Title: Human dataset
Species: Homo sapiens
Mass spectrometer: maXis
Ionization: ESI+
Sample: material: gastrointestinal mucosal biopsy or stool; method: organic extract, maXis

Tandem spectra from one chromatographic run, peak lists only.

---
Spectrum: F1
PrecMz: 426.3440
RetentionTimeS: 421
mz_values: [95.0614, 121.0959, 124.9956, 135.1118, 136.9323, 144.0995, 157.0151, 163.0114, 169.0250, 184.0686, 215.9546, 233.0771, 239.9303, 283.1776, 297.1941, 311.2199, 313.2604, 324.3185, 339.2055, 343.1765, 367.2708, 426.3449]
intensity_values: [11, 14, 13, 14, 10, 23, 10, 15, 15, 24, 10, 10, 11, 11, 12, 11, 15, 17, 10, 11, 15, 100]

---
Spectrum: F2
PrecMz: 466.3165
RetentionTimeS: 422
mz_values: [155.0064, 294.3072, 295.3096, 312.3161, 313.3188, 392.2786, 448.3029, 466.3130]
intensity_values: [5, 100, 19, 22, 5, 6, 4, 8]

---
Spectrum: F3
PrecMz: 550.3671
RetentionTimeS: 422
mz_values: [104.1049, 124.9971, 184.0683, 185.0708, 258.1020, 367.3073, 532.3550, 550.3671]
intensity_values: [18, 5, 100, 4, 3, 4, 6, 18]

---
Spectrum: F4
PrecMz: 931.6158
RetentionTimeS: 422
mz_values: [155.0063, 294.3060, 295.3090, 312.3161, 313.3179, 392.2776, 448.3019, 449.3046, 466.3132, 467.3162, 468.3169]
intensity_values: [5, 22, 6, 17, 4, 5, 13, 4, 100, 25, 4]

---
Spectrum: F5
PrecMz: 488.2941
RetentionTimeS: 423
mz_values: [120.9620, 136.9281, 145.9917, 176.9870, 192.9527, 210.9592, 234.9048, 294.3051, 295.3058, 308.9348, 312.3152, 313.3239, 365.2856, 382.9723, 427.2444, 443.2091, 445.2535, 446.2550, 447.2556, 479.2257, 480.2245, 488.2902]
intensity_values: [7, 10, 5, 50, 10, 9, 7, 12, 5, 6, 5, 5, 10, 5, 6, 6, 100, 24, 7, 7, 6, 11]

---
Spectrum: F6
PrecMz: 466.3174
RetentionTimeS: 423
mz_values: [155.0064, 294.3073, 295.3097, 312.3161, 313.3185, 392.2790, 448.3033, 466.3134]
intensity_values: [7, 100, 21, 23, 4, 6, 5, 8]

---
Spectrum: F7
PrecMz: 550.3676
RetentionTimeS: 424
mz_values: [104.1051, 124.9974, 184.0683, 185.0710, 258.1020, 532.3565, 550.3671]
intensity_values: [20, 5, 100, 7, 3, 6, 20]

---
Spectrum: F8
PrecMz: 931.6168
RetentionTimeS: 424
mz_values: [155.0059, 294.3064, 295.3078, 312.3159, 313.3190, 392.2769, 448.3032, 449.3020, 466.3131, 467.3162, 468.3201]
intensity_values: [5, 25, 7, 15, 5, 6, 14, 4, 100, 22, 4]

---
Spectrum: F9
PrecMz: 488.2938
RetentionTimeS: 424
mz_values: [120.9638, 136.9293, 145.9935, 154.9379, 172.9456, 176.9880, 192.9517, 194.9977, 210.9615, 228.9734, 294.3042, 309.9452, 364.9561, 365.2898, 427.2384, 445.2513, 446.2555, 447.2610, 461.2209, 462.2176, 480.2288, 488.2917]
intensity_values: [10, 8, 7, 6, 6, 61, 10, 9, 11, 8, 15, 7, 8, 9, 13, 100, 38, 7, 11, 14, 8, 10]

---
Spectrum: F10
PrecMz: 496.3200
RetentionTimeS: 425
mz_values: [91.0914, 104.1044, 124.9965, 130.0850, 136.9286, 147.1128, 154.0814, 173.0145, 184.0684, 185.0697, 203.1757, 221.1218, 233.1089, 237.1137, 294.2954, 324.3186, 326.0396, 339.8136, 341.2882, 355.3075, 356.3116, 399.7876]
intensity_values: [12, 11, 25, 11, 10, 10, 10, 15, 87, 15, 11, 10, 12, 11, 10, 28, 10, 12, 13, 100, 13, 11]

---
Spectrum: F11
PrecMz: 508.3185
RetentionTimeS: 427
mz_values: [97.0985, 104.1039, 109.1008, 112.0494, 121.0954, 124.9948, 135.1140, 139.1117, 142.0524, 166.0571, 181.0182, 184.0672, 240.0916, 336.3105, 337.1908, 339.2770, 341.2898, 367.3071, 368.3118, 369.3089, 506.3258, 508.3198]
intensity_values: [8, 16, 10, 6, 8, 15, 5, 6, 9, 8, 16, 37, 21, 17, 7, 6, 10, 100, 14, 8, 5, 20]

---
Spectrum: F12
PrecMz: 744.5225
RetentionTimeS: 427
mz_values: [109.0982, 123.1121, 135.1141, 151.1441, 184.0667, 186.0700, 263.2287, 265.2404, 267.2587, 306.2687, 308.2824, 337.2581, 339.2768, 341.2910, 445.2334, 464.2941, 563.4067, 603.5088, 604.5123, 605.5252, 606.5316, 741.4424]
intensity_values: [8, 4, 6, 5, 38, 7, 7, 7, 11, 7, 5, 6, 4, 8, 4, 5, 3, 100, 42, 64, 25, 6]

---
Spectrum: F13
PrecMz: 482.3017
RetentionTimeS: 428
mz_values: [95.0852, 98.9834, 111.1156, 119.0150, 123.0848, 135.1118, 149.1312, 155.0070, 212.9764, 237.1455, 267.2510, 268.2587, 284.9636, 285.2693, 297.2292, 310.2961, 311.3003, 338.2603, 339.2738, 341.2894, 341.3303, 342.2944]
intensity_values: [4, 4, 4, 4, 4, 7, 6, 7, 4, 4, 4, 4, 4, 4, 6, 28, 8, 4, 6, 100, 8, 19]

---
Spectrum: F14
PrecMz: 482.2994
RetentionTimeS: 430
mz_values: [93.0643, 109.0948, 142.0190, 155.0019, 163.1023, 167.1072, 173.0124, 233.1119, 247.1967, 310.2925, 316.2930, 331.1092, 335.1825, 338.2611, 339.2737, 340.2713, 341.2879, 342.2902, 343.2980, 363.2772, 437.1114, 460.1388]
intensity_values: [8, 14, 12, 13, 10, 9, 12, 9, 8, 25, 9, 16, 9, 16, 21, 16, 100, 23, 18, 9, 8, 9]

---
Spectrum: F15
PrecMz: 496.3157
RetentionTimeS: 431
mz_values: [95.0826, 98.9829, 104.1035, 109.0965, 155.0058, 173.0149, 184.0648, 198.0414, 216.0525, 281.2696, 324.3099, 325.3122, 355.3034, 356.3070, 357.3106]
intensity_values: [3, 3, 4, 5, 6, 6, 20, 4, 4, 4, 28, 4, 100, 28, 4]

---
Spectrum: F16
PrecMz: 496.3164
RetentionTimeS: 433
mz_values: [95.0834, 98.9814, 109.0984, 124.0100, 137.1299, 155.0042, 173.0112, 184.0672, 216.0596, 299.2800, 321.3147, 324.3102, 355.3046, 356.3084, 356.3502]
intensity_values: [5, 3, 3, 4, 4, 5, 5, 9, 3, 3, 3, 18, 100, 17, 4]

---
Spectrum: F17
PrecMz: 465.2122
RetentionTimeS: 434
mz_values: [103.9295, 136.9231, 142.0581, 155.0038, 161.0884, 195.0516, 199.1496, 201.0560, 292.2901, 294.2993, 295.3020, 296.3038, 305.0847, 309.1072, 312.3099, 313.3114, 353.0988, 392.2731, 409.1521, 410.1546, 463.2766, 465.2119]
intensity_values: [2, 2, 2, 3, 4, 2, 2, 2, 2, 19, 4, 2, 2, 8, 9, 4, 3, 2, 13, 7, 5, 100]

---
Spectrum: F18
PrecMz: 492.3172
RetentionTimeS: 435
mz_values: [93.0705, 98.9824, 109.0974, 139.0465, 155.0046, 184.0625, 190.9799, 276.1489, 320.3134, 321.3192, 322.1948, 322.3209, 332.1173, 338.2784, 338.3245, 339.3296, 418.2841, 419.2868, 474.3090, 475.3075, 476.3131, 492.3175]
intensity_values: [4, 4, 4, 4, 9, 6, 4, 4, 100, 39, 4, 6, 4, 3, 45, 10, 16, 5, 8, 4, 3, 25]

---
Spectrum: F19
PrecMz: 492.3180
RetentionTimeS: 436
mz_values: [155.0028, 184.0607, 320.3139, 321.3181, 322.3204, 338.3234, 339.3282, 340.3455, 355.3083, 418.2853, 474.3080, 492.3175]
intensity_values: [7, 5, 100, 21, 6, 33, 6, 3, 3, 14, 9, 19]

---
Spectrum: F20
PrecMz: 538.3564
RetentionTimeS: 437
mz_values: [104.1031, 124.9931, 184.0645, 185.0670, 258.0949, 337.1871, 339.2046, 355.3033, 520.3444, 538.3557]
intensity_values: [20, 10, 100, 9, 6, 4, 3, 5, 8, 19]

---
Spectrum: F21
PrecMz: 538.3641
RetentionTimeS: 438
mz_values: [104.1048, 166.0824, 184.0670, 185.0699, 258.1009, 335.1675, 355.3041, 394.3222, 506.3435, 507.3427, 520.3561, 521.3521, 522.3508, 538.3646]
intensity_values: [17, 3, 100, 8, 4, 4, 6, 4, 4, 5, 4, 7, 4, 18]

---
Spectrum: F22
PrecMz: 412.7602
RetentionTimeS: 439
mz_values: [102.9221, 110.9725, 119.0820, 123.1125, 124.9944, 136.9232, 159.1134, 163.0105, 184.0652, 192.9502, 240.0215, 281.1258, 301.1311, 319.1808, 320.1838, 321.1956, 322.1960, 337.1915, 338.1978, 339.2065, 341.2209, 359.2336]
intensity_values: [11, 14, 40, 14, 19, 16, 24, 35, 17, 13, 15, 12, 11, 96, 16, 15, 13, 100, 28, 27, 13, 22]

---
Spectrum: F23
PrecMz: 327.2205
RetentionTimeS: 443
mz_values: [109.0990, 117.0754, 125.0505, 139.1505, 140.9028, 141.9666, 144.0918, 156.0106, 167.1773, 182.0215, 184.8914, 195.1434, 197.0224, 208.0768, 221.0406, 235.8988, 237.2103, 243.8753, 244.0367, 314.1151, 322.2129, 327.2192]
intensity_values: [9, 10, 8, 7, 9, 8, 11, 8, 7, 8, 8, 9, 8, 8, 8, 7, 9, 7, 7, 7, 8, 100]

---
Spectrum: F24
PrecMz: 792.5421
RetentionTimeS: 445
mz_values: [95.0854, 107.0869, 111.1150, 121.0992, 124.9986, 184.0698, 185.0737, 186.0737, 265.2455, 267.2633, 339.2795, 341.2952, 342.2972, 352.2760, 353.2772, 604.5224, 605.5342, 606.5369, 607.5388, 789.5939]
intensity_values: [4, 3, 4, 5, 4, 73, 15, 12, 8, 5, 6, 7, 4, 8, 3, 7, 100, 48, 9, 4]

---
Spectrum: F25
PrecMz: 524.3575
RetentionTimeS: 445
mz_values: [104.1049, 124.9976, 125.0177, 133.0825, 163.0150, 183.9433, 184.0704, 185.0708, 258.1051, 285.2646, 319.1840, 337.1964, 339.2804, 341.2959, 342.3036, 354.2871, 381.3257, 385.2647, 506.3450, 521.3350, 522.3376, 524.3591]
intensity_values: [18, 16, 7, 6, 11, 6, 100, 7, 7, 8, 8, 7, 9, 35, 9, 6, 10, 15, 7, 19, 6, 10]

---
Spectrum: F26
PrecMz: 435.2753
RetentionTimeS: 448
mz_values: [112.9988, 135.1173, 136.9276, 137.0000, 140.0654, 148.9865, 154.9370, 156.0733, 163.0115, 169.0234, 170.0270, 172.9451, 174.9454, 184.0705, 266.2787, 321.2259, 337.1925, 339.2123, 343.1896, 367.1954, 433.2798, 435.2726]
intensity_values: [38, 7, 5, 6, 24, 5, 9, 5, 9, 100, 5, 6, 5, 9, 7, 9, 8, 7, 5, 5, 17, 5]

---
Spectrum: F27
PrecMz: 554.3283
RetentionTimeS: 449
mz_values: [98.9831, 106.0460, 109.0996, 155.0068, 173.0167, 260.0459, 337.1944, 369.3260, 370.3289, 371.3313, 382.3197, 383.3274, 449.2886, 506.3420]
intensity_values: [6, 3, 4, 22, 11, 3, 3, 100, 22, 4, 16, 5, 6, 4]

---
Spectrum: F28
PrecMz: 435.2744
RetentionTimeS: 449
mz_values: [88.9630, 95.0850, 109.0993, 112.9981, 121.0966, 123.0361, 127.8896, 136.9308, 153.1244, 155.0094, 168.9814, 169.0227, 170.0294, 180.9507, 184.0698, 251.1651, 262.8689, 321.2253, 339.1281, 339.2133, 433.2316, 433.2811]
intensity_values: [6, 6, 5, 70, 6, 5, 6, 13, 6, 6, 5, 100, 8, 6, 7, 5, 5, 8, 6, 6, 5, 11]

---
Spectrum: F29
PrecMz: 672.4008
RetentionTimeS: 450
mz_values: [146.9797, 155.0985, 157.0977, 176.1018, 177.0838, 179.0067, 184.0716, 217.8784, 354.9272, 371.1771, 393.2838, 467.3579, 478.4097, 489.3410, 490.3416, 491.3169, 533.3575, 613.3312, 614.3340, 615.3359, 631.3803, 672.3954]
intensity_values: [54, 12, 13, 13, 12, 15, 63, 13, 12, 13, 14, 14, 16, 100, 46, 13, 13, 85, 14, 16, 13, 35]

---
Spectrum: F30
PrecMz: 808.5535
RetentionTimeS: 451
mz_values: [146.9783, 184.0693, 185.0720, 603.5132, 625.4965, 749.4865, 750.4877, 808.5546]
intensity_values: [16, 100, 6, 7, 12, 11, 4, 15]

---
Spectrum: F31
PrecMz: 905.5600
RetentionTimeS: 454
mz_values: [112.9986, 169.0227, 170.0259, 184.0692, 187.0315, 267.2604, 341.2964, 342.2990, 343.3033, 435.2748, 436.2774, 437.2798]
intensity_values: [8, 98, 6, 5, 10, 4, 100, 20, 4, 41, 13, 3]

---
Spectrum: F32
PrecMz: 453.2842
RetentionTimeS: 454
mz_values: [112.9987, 169.0229, 170.0251, 187.0318, 341.2963, 342.2995, 343.3046]
intensity_values: [54, 100, 3, 8, 94, 18, 4]

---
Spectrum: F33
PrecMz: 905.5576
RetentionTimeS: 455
mz_values: [112.9977, 169.0223, 170.0259, 184.0679, 187.0316, 341.2955, 342.2988, 435.2737, 436.2764]
intensity_values: [9, 100, 6, 3, 9, 90, 22, 33, 8]

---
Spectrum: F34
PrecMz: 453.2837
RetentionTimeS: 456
mz_values: [112.9982, 169.0223, 170.0251, 187.0328, 341.2954, 342.2982, 343.3000]
intensity_values: [67, 100, 3, 8, 100, 17, 3]

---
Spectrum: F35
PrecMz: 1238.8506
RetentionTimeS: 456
mz_values: [184.0694, 185.0722, 605.5323, 786.5762, 787.5779, 788.5828]
intensity_values: [100, 7, 4, 43, 19, 7]

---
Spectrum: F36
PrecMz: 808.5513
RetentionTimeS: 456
mz_values: [138.0542, 146.9788, 184.0694, 185.0709, 204.0842, 475.2617, 602.5858, 603.5174, 625.4960, 626.4994, 749.4888, 750.4852, 808.5505]
intensity_values: [4, 14, 100, 10, 5, 4, 3, 3, 9, 8, 11, 4, 13]

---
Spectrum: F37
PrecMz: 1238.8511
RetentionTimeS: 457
mz_values: [184.0693, 185.0716, 605.5321, 786.5753, 787.5786, 788.5809]
intensity_values: [100, 5, 3, 41, 22, 6]

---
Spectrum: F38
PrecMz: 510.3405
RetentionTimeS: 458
mz_values: [98.9800, 112.9980, 155.0076, 169.0220, 173.0173, 338.3321, 339.3331, 341.2956, 342.2997, 369.3260, 370.3280, 371.3318]
intensity_values: [3, 10, 9, 17, 5, 18, 5, 30, 7, 100, 26, 6]

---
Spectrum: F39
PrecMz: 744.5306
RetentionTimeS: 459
mz_values: [95.0854, 123.1158, 124.9954, 135.1138, 184.0692, 185.0694, 247.2271, 263.2293, 265.2486, 267.2610, 268.2635, 306.2691, 308.2844, 309.2907, 310.3059, 341.2955, 475.2665, 601.5002, 603.5162, 604.5195, 605.5322, 606.5346]
intensity_values: [6, 5, 5, 6, 48, 5, 5, 8, 5, 13, 5, 6, 9, 6, 9, 6, 7, 5, 100, 38, 78, 32]

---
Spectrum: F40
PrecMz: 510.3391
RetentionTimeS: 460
mz_values: [95.0832, 98.9834, 109.1000, 112.9982, 155.0067, 169.0213, 173.0168, 198.0457, 338.3304, 339.3340, 341.2930, 369.3249, 370.3294, 371.3340]
intensity_values: [3, 4, 3, 4, 10, 10, 4, 3, 19, 4, 13, 100, 27, 5]

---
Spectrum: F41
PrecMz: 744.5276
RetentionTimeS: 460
mz_values: [123.1136, 163.1401, 184.0683, 247.2339, 263.2305, 265.2446, 267.2605, 306.2717, 308.2866, 337.2596, 339.2768, 341.2896, 491.2328, 603.5129, 604.5176, 605.5292, 605.5989, 606.5317]
intensity_values: [3, 4, 38, 3, 4, 4, 8, 8, 7, 5, 6, 7, 3, 100, 31, 64, 3, 16]

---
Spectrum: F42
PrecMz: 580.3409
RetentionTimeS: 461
mz_values: [95.0828, 98.9834, 121.0987, 149.1302, 155.0065, 173.0165, 193.1850, 196.0348, 224.9791, 260.0435, 321.3060, 323.3156, 395.3393, 395.4031, 396.3444, 397.3449, 408.3344, 409.3366, 410.3437, 491.2225, 577.5027, 580.3409]
intensity_values: [5, 6, 4, 4, 22, 20, 5, 4, 4, 4, 11, 4, 100, 5, 19, 4, 11, 5, 5, 5, 5, 4]

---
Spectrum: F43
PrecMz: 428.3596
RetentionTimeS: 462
mz_values: [123.1194, 133.0705, 144.0628, 144.0981, 163.0154, 181.0204, 182.1096, 183.1733, 193.0255, 199.0217, 247.0876, 257.9985, 267.2609, 268.2666, 272.1230, 279.0823, 285.2694, 369.2488, 369.2886, 369.3482, 370.2952, 428.3594]
intensity_values: [3, 3, 3, 9, 6, 4, 3, 3, 3, 5, 3, 3, 4, 3, 3, 3, 4, 3, 27, 3, 6, 100]

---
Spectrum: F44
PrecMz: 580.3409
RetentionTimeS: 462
mz_values: [95.0845, 98.9815, 106.0484, 107.0842, 109.0987, 121.0969, 135.1138, 137.1270, 150.9397, 153.1256, 155.0071, 173.0165, 224.9796, 242.9846, 321.3060, 395.3388, 396.3420, 397.3467, 408.3357, 409.3354, 475.2977]
intensity_values: [4, 11, 7, 3, 6, 4, 3, 3, 5, 4, 21, 20, 3, 3, 12, 100, 29, 4, 22, 7, 5]

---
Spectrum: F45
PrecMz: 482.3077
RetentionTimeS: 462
mz_values: [95.0826, 150.1329, 161.1312, 184.0676, 187.9360, 212.9415, 218.7469, 242.9459, 247.1605, 310.2968, 310.3421, 310.9938, 311.3444, 314.1179, 336.9194, 339.2769, 340.2734, 341.2929, 342.2945, 343.3097, 395.2399, 482.3080]
intensity_values: [10, 9, 10, 9, 9, 9, 10, 9, 9, 24, 9, 9, 10, 11, 10, 18, 13, 100, 23, 11, 9, 15]

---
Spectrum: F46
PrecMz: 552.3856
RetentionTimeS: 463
mz_values: [104.1062, 112.9973, 124.9987, 184.0693, 185.0722, 258.1048, 285.9499, 369.3224, 506.3353, 534.3738, 552.3861]
intensity_values: [22, 3, 4, 100, 4, 4, 4, 8, 3, 4, 19]

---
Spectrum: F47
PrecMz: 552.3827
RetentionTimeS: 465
mz_values: [104.1052, 124.9973, 184.0682, 185.0708, 534.3730, 552.3819]
intensity_values: [19, 5, 100, 6, 6, 23]

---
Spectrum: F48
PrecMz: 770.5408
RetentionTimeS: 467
mz_values: [95.0842, 107.0810, 120.9649, 123.0419, 133.0965, 184.0673, 185.0674, 194.9951, 332.2816, 334.3112, 341.2934, 342.3008, 343.3041, 363.2733, 364.2877, 553.1028, 627.5092, 628.5099, 629.5253, 630.5289, 631.5402, 632.5583]
intensity_values: [3, 4, 5, 3, 4, 100, 7, 5, 4, 4, 19, 6, 5, 4, 4, 4, 16, 6, 27, 12, 8, 4]

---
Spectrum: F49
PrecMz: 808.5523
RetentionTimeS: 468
mz_values: [146.9776, 184.0679, 185.0711, 186.0726, 204.0806, 207.9924, 263.2301, 264.2615, 465.2217, 502.3157, 603.5128, 604.5168, 605.5229, 625.4933, 626.4968, 627.5063, 749.4817, 750.4819, 751.4895, 808.5512]
intensity_values: [48, 100, 4, 3, 5, 3, 3, 3, 4, 5, 11, 5, 3, 25, 12, 5, 19, 8, 3, 37]

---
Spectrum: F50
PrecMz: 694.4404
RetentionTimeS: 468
mz_values: [98.9814, 105.0673, 107.0798, 111.0361, 124.9989, 178.0921, 184.0692, 185.0728, 249.0011, 266.1715, 272.0211, 282.2689, 339.3680, 359.1470, 369.2943, 410.1892, 421.3388, 421.7633, 424.1342, 507.3860, 515.3417, 519.2100]
intensity_values: [5, 5, 5, 4, 5, 4, 100, 12, 4, 5, 4, 6, 5, 4, 5, 4, 6, 5, 5, 13, 5, 5]

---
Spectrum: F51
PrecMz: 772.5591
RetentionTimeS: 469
mz_values: [109.0994, 135.1162, 137.1176, 149.1295, 165.1602, 184.0686, 185.0733, 194.9972, 267.2643, 337.2596, 341.2936, 363.2747, 421.1960, 475.2648, 504.3242, 628.5245, 629.5249, 630.5310, 631.5414, 632.5419, 731.4834, 770.5753]
intensity_values: [4, 3, 4, 3, 5, 100, 9, 5, 4, 4, 7, 3, 4, 3, 3, 4, 28, 17, 12, 5, 4, 5]

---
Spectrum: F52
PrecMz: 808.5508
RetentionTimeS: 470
mz_values: [124.9964, 138.0523, 146.9775, 184.0679, 185.0706, 204.0792, 264.2592, 502.3124, 506.3412, 603.5118, 604.5118, 605.5267, 625.4929, 626.4964, 627.5014, 749.4791, 750.4826, 751.4941, 808.5499]
intensity_values: [4, 3, 48, 100, 7, 5, 3, 3, 4, 19, 9, 6, 30, 14, 6, 23, 10, 4, 43]

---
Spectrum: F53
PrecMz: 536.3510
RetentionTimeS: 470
mz_values: [95.0822, 98.9831, 107.0830, 123.1132, 142.0197, 155.0059, 173.0181, 179.1783, 184.0670, 216.0544, 265.2119, 321.3031, 337.1920, 338.1924, 364.3427, 365.3464, 395.3379, 396.3417, 397.3430, 445.2265, 478.3116, 533.3260]
intensity_values: [6, 5, 5, 6, 5, 16, 7, 9, 5, 6, 5, 9, 8, 8, 18, 17, 100, 38, 6, 5, 5, 6]

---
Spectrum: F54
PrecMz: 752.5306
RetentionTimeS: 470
mz_values: [119.0812, 129.0511, 129.0672, 131.0836, 135.1128, 149.0910, 149.1256, 155.1024, 184.0679, 185.0705, 203.1722, 204.1727, 269.2165, 287.2299, 307.2900, 361.2604, 362.2615, 363.2761, 392.2797, 393.2834, 495.3817, 611.5168]
intensity_values: [10, 17, 17, 10, 10, 12, 19, 13, 56, 10, 14, 10, 27, 14, 42, 100, 17, 9, 32, 20, 12, 19]

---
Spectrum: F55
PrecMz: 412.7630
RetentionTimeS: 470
mz_values: [124.9964, 136.9969, 154.9389, 163.0111, 180.9515, 181.0219, 184.0659, 192.9467, 240.0902, 301.1320, 319.1837, 320.1877, 321.1969, 323.2135, 337.1934, 338.1953, 339.2092, 341.2273, 355.2014, 356.2055, 357.2219, 359.2335]
intensity_values: [12, 9, 8, 23, 9, 10, 18, 9, 8, 13, 56, 10, 12, 11, 100, 19, 27, 16, 11, 8, 8, 17]

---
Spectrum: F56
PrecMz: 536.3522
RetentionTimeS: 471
mz_values: [109.1007, 123.1142, 142.0251, 155.0076, 161.1346, 173.0123, 184.0695, 216.0565, 303.2993, 319.1984, 321.3064, 337.1926, 364.3422, 365.3462, 377.3217, 395.3380, 396.3424, 397.3464, 475.3064, 506.3401, 518.3326]
intensity_values: [5, 4, 3, 5, 3, 3, 4, 7, 4, 4, 8, 4, 17, 4, 4, 100, 18, 4, 4, 3, 4]

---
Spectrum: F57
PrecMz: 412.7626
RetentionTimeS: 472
mz_values: [98.9805, 109.0965, 124.9965, 136.9303, 143.0075, 147.1107, 163.0106, 164.0150, 180.9548, 184.0705, 241.1069, 282.1216, 319.1829, 320.1899, 321.2063, 322.2017, 337.1945, 338.1936, 339.2151, 342.1855, 357.2123, 365.2201]
intensity_values: [13, 13, 33, 17, 16, 19, 21, 16, 14, 17, 14, 14, 77, 24, 14, 17, 100, 31, 20, 12, 16, 13]

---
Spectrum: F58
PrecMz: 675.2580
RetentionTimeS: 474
mz_values: [88.0147, 121.0682, 153.1338, 181.0838, 184.0687, 185.0722, 219.1000, 259.1623, 300.2810, 307.2458, 313.2641, 337.1998, 395.3668, 408.7582, 413.2635, 433.2965, 477.2178, 489.3362, 604.5071, 642.3136, 672.3958, 675.2587]
intensity_values: [4, 5, 6, 5, 100, 8, 4, 5, 4, 4, 6, 5, 4, 4, 4, 5, 4, 8, 5, 5, 5, 34]

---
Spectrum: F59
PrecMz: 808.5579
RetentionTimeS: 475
mz_values: [146.9786, 147.9813, 164.9883, 184.0691, 185.0713, 204.0812, 207.9941, 465.2228, 502.3137, 506.3419, 603.5142, 604.5177, 605.5270, 625.4968, 626.5008, 627.5034, 749.4839, 750.4894, 751.4940, 808.5551]
intensity_values: [100, 4, 5, 78, 6, 4, 3, 5, 5, 4, 26, 11, 7, 74, 28, 8, 57, 30, 6, 76]

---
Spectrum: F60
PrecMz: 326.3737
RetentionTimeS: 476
mz_values: [70.9839, 97.0657, 115.9645, 129.0923, 133.9754, 135.1512, 136.0841, 139.1082, 184.0709, 184.2061, 186.2203, 187.2220, 199.0956, 211.1219, 221.1180, 222.0990, 244.0965, 273.2802, 295.1894, 310.3058, 314.9379, 326.3734]
intensity_values: [2, 2, 2, 2, 2, 2, 2, 2, 2, 2, 33, 6, 1, 2, 2, 2, 2, 2, 2, 2, 2, 100]

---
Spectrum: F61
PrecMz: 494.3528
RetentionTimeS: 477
mz_values: [155.0103, 184.0722, 322.3431, 323.3460, 324.3503, 340.3542, 341.3545, 420.3163, 476.3452, 477.3441, 494.3524]
intensity_values: [7, 5, 100, 19, 5, 21, 5, 9, 5, 3, 14]

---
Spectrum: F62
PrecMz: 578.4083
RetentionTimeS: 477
mz_values: [95.0862, 104.1066, 125.0009, 163.1184, 184.0716, 185.0756, 201.0074, 231.1352, 258.1039, 319.1938, 329.1556, 331.0227, 334.7800, 393.3013, 395.3482, 397.3562, 506.3560, 560.4020, 578.4084]
intensity_values: [3, 16, 4, 3, 100, 5, 3, 3, 4, 4, 3, 3, 3, 3, 11, 4, 5, 5, 8]

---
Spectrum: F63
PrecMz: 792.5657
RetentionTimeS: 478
mz_values: [111.1185, 121.1019, 125.0019, 137.1349, 184.0751, 185.0790, 186.0805, 247.2427, 265.2544, 267.2698, 339.2909, 340.2890, 341.3054, 352.2846, 603.5346, 604.5389, 605.5511, 606.5530, 607.5562, 608.5612, 788.6169, 789.6149]
intensity_values: [3, 4, 3, 3, 97, 21, 14, 4, 9, 9, 4, 4, 9, 8, 5, 8, 100, 53, 16, 4, 4, 4]
